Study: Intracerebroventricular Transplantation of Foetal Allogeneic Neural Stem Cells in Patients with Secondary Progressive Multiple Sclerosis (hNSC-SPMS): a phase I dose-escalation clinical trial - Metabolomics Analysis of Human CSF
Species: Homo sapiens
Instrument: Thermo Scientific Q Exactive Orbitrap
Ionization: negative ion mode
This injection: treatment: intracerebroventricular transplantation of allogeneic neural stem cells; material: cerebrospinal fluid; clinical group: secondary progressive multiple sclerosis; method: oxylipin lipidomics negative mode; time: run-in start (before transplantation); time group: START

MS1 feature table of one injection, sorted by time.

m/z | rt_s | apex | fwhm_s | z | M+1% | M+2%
348.0336 | 133 | 2.3e4 | 2 | - | - | -
168.9885 | 134 | 2.4e4 | 17 | - | - | -
138.0185 | 134 | 7.6e4 | 4 | - | - | -
299.1501 | 134 | 3.4e4 | 26 | - | - | -
148.9487 | 134 | 2.0e4 | 71 | - | - | -
242.9434 | 134 | 7.4e4 | 144 | - | - | -
213.1129 | 134 | 5.1e4 | 32 | - | - | -
155.0704 | 134 | 2.9e4 | 67 | - | - | -
269.1396 | 134 | 2.6e4 | 24 | - | - | -
187.9411 | 134 | 2.4e4 | 93 | - | - | -
214.1445 | 135 | 1.6e5 | 3 | 1 | 12 | -
313.1660 | 135 | 2.3e4 | 31 | - | - | -
539.2499 | 135 | 1.5e5 | 2 | 1 | 29 | -
222.6791 | 135 | 5.6e4 | 3 | - | - | -
658.1583 | 135 | 4.5e4 | 103 | 1 | 41 | -
257.1033 | 135 | 4.4e4 | 28 | - | - | -
267.9289 | 135 | 3.5e4 | 71 | - | - | -
273.1352 | 135 | 3.4e4 | 70 | - | - | -
137.0233 | 135 | 2.7e4 | 104 | - | - | -
149.0598 | 135 | 2.2e4 | 34 | - | - | -
281.1392 | 135 | 1.9e4 | 13 | - | - | -
277.0157 | 135 | 2.1e5 | 3 | - | - | -
242.0376 | 135 | 1.9e5 | 3 | 1 | 11 | -
535.9967 | 135 | 1.9e5 | 2 | 1 | 44 | 29
226.0064 | 135 | 1.7e5 | 3 | - | - | -
287.0446 | 135 | 1.5e5 | 3 | - | - | -
339.9559 | 135 | 1.5e5 | 3 | - | - | -
243.0356 | 135 | 1.4e5 | 3 | - | - | -
227.0040 | 135 | 1.3e5 | 3 | - | - | -
329.9272 | 135 | 1.3e5 | 3 | 1 | 21 | 39
343.9618 | 135 | 1.1e5 | 3 | - | - | -
279.0127 | 135 | 9.9e4 | 2 | - | - | -
485.9775 | 135 | 9.7e4 | 2 | - | - | -
291.0160 | 135 | 9.0e4 | 3 | - | - | -
296.9588 | 135 | 8.1e4 | 3 | - | - | -
240.0638 | 135 | 5.3e4 | 19 | - | - | -
285.0033 | 135 | 5.2e4 | 3 | - | - | -
309.0141 | 135 | 5.0e4 | 3 | - | - | -
297.9564 | 135 | 4.4e4 | 2 | - | - | -
459.9989 | 135 | 4.2e4 | 2 | - | - | -
331.0089 | 135 | 4.0e4 | 2 | - | - | -
283.0862 | 135 | 3.9e4 | 2 | - | - | -
333.9331 | 135 | 3.6e4 | 2 | - | - | -
331.0709 | 135 | 3.4e4 | 2 | - | - | -
145.9298 | 135 | 3.4e4 | 27 | - | - | -
342.9642 | 135 | 3.3e4 | 2 | - | - | -
507.9594 | 135 | 3.0e4 | 3 | - | - | -
324.9914 | 135 | 3.0e4 | 2 | - | - | -
278.0147 | 135 | 2.9e4 | 2 | - | - | -
447.0825 | 135 | 2.9e4 | 89 | - | - | -
315.1451 | 135 | 2.9e4 | 21 | - | - | -
323.9617 | 135 | 2.8e4 | 2 | - | - | -
327.1450 | 135 | 2.7e4 | 20 | - | - | -
365.9035 | 135 | 2.4e4 | 2 | - | - | -
344.9605 | 135 | 2.4e4 | 2 | - | - | -
411.9497 | 135 | 2.3e4 | 2 | - | - | -
283.1189 | 135 | 2.3e4 | 26 | - | - | -
311.1500 | 135 | 2.1e4 | 22 | - | - | -
552.1488 | 135 | 2.0e4 | 78 | - | - | -
223.3752 | 136 | 7.2e4 | 3 | - | - | -
340.9644 | 136 | 7.0e4 | 3 | - | - | -
311.0028 | 136 | 6.9e4 | 2 | - | - | -
222.6829 | 136 | 4.0e4 | 3 | - | - | -
298.9541 | 136 | 4.0e4 | 2 | - | - | -
153.0911 | 136 | 3.9e4 | 17 | - | - | -
169.0862 | 136 | 3.5e4 | 44 | - | - | -
584.1385 | 136 | 2.9e4 | 97 | - | - | -
335.9609 | 136 | 2.9e4 | 4 | - | - | -
567.0884 | 136 | 2.3e4 | 93 | - | - | -
194.0486 | 136 | 2.1e4 | 76 | - | - | -
522.0835 | 136 | 2.0e4 | 11 | - | - | -
118.9256 | 136 | 7.4e4 | 8 | - | - | -
235.9259 | 136 | 5.9e4 | 71 | - | - | -
286.9698 | 136 | 3.0e4 | 90 | - | - | -
744.1407 | 136 | 2.9e4 | 92 | - | - | -
232.9883 | 136 | 2.4e4 | 71 | - | - | -
179.9355 | 136 | 2.0e4 | 52 | - | - | -
236.9120 | 137 | 2.5e4 | 46 | - | - | -
172.1051 | 137 | 2.5e4 | 16 | - | - | -
199.0218 | 137 | 2.3e4 | 52 | - | - | -
160.8918 | 137 | 7.3e4 | 149 | - | - | -
207.9307 | 138 | 4.1e4 | 60 | - | - | -
647.1291 | 138 | 2.4e4 | 36 | - | - | -
263.0086 | 138 | 2.2e4 | 69 | - | - | -
213.0222 | 138 | 2.3e5 | 3 | - | - | -
171.1018 | 138 | 2.2e5 | 23 | - | - | -
573.1091 | 138 | 3.1e4 | 93 | - | - | -
133.0647 | 138 | 2.1e4 | 2 | - | - | -
245.1395 | 138 | 3.6e4 | 17 | - | - | -
141.0546 | 138 | 2.5e4 | 75 | - | - | -
168.1021 | 139 | 4.0e4 | 146 | - | - | -
239.0901 | 139 | 3.5e4 | 20 | - | - | -
185.0422 | 139 | 3.4e4 | 77 | - | - | -
500.0903 | 139 | 3.1e4 | 92 | - | - | -
297.0751 | 139 | 2.7e5 | 3 | 1 | 9 | 39
364.0216 | 139 | 1.1e5 | 3 | - | - | -
361.0235 | 139 | 6.7e4 | 3 | - | - | -
341.0647 | 139 | 5.1e4 | 3 | - | - | -
576.1157 | 139 | 4.8e4 | 2 | - | - | -
323.0542 | 139 | 4.4e4 | 3 | - | - | -
243.0878 | 139 | 4.0e4 | 3 | - | - | -
487.1828 | 139 | 3.4e4 | 2 | - | - | -
432.0091 | 139 | 3.1e4 | 3 | - | - | -
353.9928 | 139 | 2.6e4 | 2 | - | - | -
377.0674 | 139 | 2.4e4 | 2 | - | - | -
335.9164 | 139 | 2.2e4 | 60 | - | - | -
281.9049 | 139 | 1.9e4 | 13 | - | - | -
150.9877 | 140 | 8.1e4 | 3 | - | - | -
506.0368 | 140 | 7.8e4 | 3 | 1 | 26 | -
406.0209 | 140 | 7.2e4 | 3 | - | - | -
351.1303 | 140 | 5.4e4 | 3 | - | - | -
259.0827 | 140 | 4.9e4 | 6 | - | - | -
405.1919 | 140 | 4.9e4 | 2 | - | - | -
363.0238 | 140 | 3.8e4 | 3 | - | - | -
302.0054 | 140 | 3.5e4 | 3 | - | - | -
329.0736 | 140 | 3.4e4 | 3 | - | - | -
329.1761 | 140 | 3.2e4 | 2 | - | - | -
351.0683 | 140 | 2.4e4 | 3 | - | - | -
303.0029 | 140 | 2.3e4 | 3 | - | - | -
301.0059 | 140 | 1.6e5 | 4 | - | - | -
303.1453 | 140 | 4.4e4 | 5 | - | - | -
282.9948 | 140 | 2.8e4 | 3 | - | - | -
315.0839 | 140 | 2.8e4 | 2 | - | - | -
395.9918 | 140 | 2.4e4 | 3 | - | - | -
171.9460 | 140 | 2.2e4 | 74 | - | - | -
292.9953 | 140 | 2.1e4 | 2 | - | - | -
279.1094 | 140 | 2.0e4 | 2 | - | - | -
254.9264 | 140 | 2.0e4 | 37 | - | - | -
300.0255 | 140 | 8.4e4 | 3 | - | - | -
301.0233 | 140 | 7.2e4 | 3 | - | - | -
353.0139 | 140 | 3.3e4 | 3 | - | - | -
305.0884 | 140 | 3.1e4 | 5 | - | - | -
283.1554 | 140 | 2.5e4 | 18 | - | - | -
732.1773 | 140 | 2.3e4 | 79 | - | - | -
200.9487 | 141 | 2.0e4 | 13 | - | - | -
333.9632 | 141 | 2.2e4 | 42 | - | - | -
257.1395 | 142 | 6.8e4 | 18 | - | - | -
261.5388 | 142 | 2.0e4 | 3 | - | - | -
407.2077 | 142 | 1.1e5 | 2 | 1 | 29 | -
645.1308 | 143 | 3.1e4 | 93 | - | - | -
145.0859 | 143 | 5.8e4 | 90 | - | - | -
411.1580 | 144 | 1.8e5 | 4 | - | - | -
428.0926 | 144 | 2.3e4 | 3 | - | - | -
413.1549 | 144 | 4.9e4 | 5 | 1 | 34 | -
227.1286 | 145 | 4.6e4 | 44 | - | - | -
412.1613 | 145 | 4.2e4 | 4 | - | - | -
465.2128 | 145 | 2.0e4 | 4 | - | - | -
166.9234 | 145 | 3.8e4 | 93 | - | - | -
411.9494 | 145 | 3.3e4 | 2 | - | - | -
290.9406 | 145 | 2.1e4 | 54 | - | - | -
226.0064 | 145 | 2.2e5 | 2 | - | - | -
242.0376 | 145 | 1.8e5 | 3 | - | - | -
291.0160 | 145 | 1.7e5 | 3 | - | - | -
227.0041 | 145 | 1.4e5 | 3 | - | - | -
277.0157 | 145 | 1.1e5 | 3 | - | - | -
343.9619 | 145 | 1.1e5 | 3 | - | - | -
331.0089 | 145 | 9.8e4 | 3 | - | - | -
357.0076 | 145 | 9.7e4 | 3 | 1 | 18 | 23
385.9616 | 145 | 9.5e4 | 3 | 1 | 25 | -
222.6835 | 145 | 9.0e4 | 2 | - | - | -
340.9638 | 145 | 8.1e4 | 3 | - | - | -
287.0446 | 145 | 7.8e4 | 2 | - | - | -
485.9775 | 145 | 7.5e4 | 2 | - | - | -
365.9037 | 145 | 6.6e4 | 3 | - | - | -
309.0140 | 145 | 4.9e4 | 3 | - | - | -
279.0128 | 145 | 4.6e4 | 2 | - | - | -
283.0862 | 145 | 4.4e4 | 3 | - | - | -
377.9295 | 145 | 3.9e4 | 2 | - | - | -
459.9989 | 145 | 2.9e4 | 2 | - | - | -
333.9331 | 145 | 2.8e4 | 2 | - | - | -
403.1975 | 145 | 2.7e4 | 6 | - | - | -
391.0730 | 145 | 2.7e4 | 80 | - | - | -
507.9592 | 145 | 2.5e4 | 2 | - | - | -
331.0710 | 145 | 2.5e4 | 2 | - | - | -
269.0340 | 145 | 2.4e4 | 1 | - | - | -
292.0152 | 145 | 2.4e4 | 2 | - | - | -
204.9660 | 145 | 2.4e4 | 93 | - | - | -
329.9271 | 145 | 2.4e4 | 3 | - | - | -
372.0658 | 145 | 2.3e4 | 88 | - | - | -
419.0511 | 145 | 2.1e4 | 47 | - | - | -
216.9662 | 145 | 2.1e4 | 83 | - | - | -
223.3754 | 146 | 1.4e5 | 2 | - | - | -
222.6786 | 146 | 1.2e5 | 3 | - | - | -
303.9888 | 146 | 1.2e5 | 71 | - | - | -
375.9326 | 146 | 8.5e4 | 3 | - | - | -
118.9256 | 146 | 7.0e4 | 5 | - | - | -
367.9007 | 146 | 5.2e4 | 2 | - | - | -
551.1480 | 146 | 5.0e4 | 84 | - | - | -
447.0641 | 146 | 4.4e4 | 5 | 1 | 44 | -
511.1165 | 146 | 3.6e4 | 122 | - | - | -
342.9640 | 146 | 3.3e4 | 3 | - | - | -
297.2437 | 146 | 3.1e4 | 132 | - | - | -
239.9029 | 146 | 3.0e4 | 59 | - | - | -
344.9604 | 146 | 2.6e4 | 3 | - | - | -
383.9822 | 146 | 2.5e4 | 3 | - | - | -
330.9351 | 146 | 2.0e4 | 1 | - | - | -
378.9186 | 146 | 1.9e4 | 74 | - | - | -
300.0255 | 146 | 1.6e5 | 3 | - | - | -
301.0233 | 146 | 1.2e5 | 3 | - | - | -
185.1176 | 146 | 1.2e5 | 71 | - | - | -
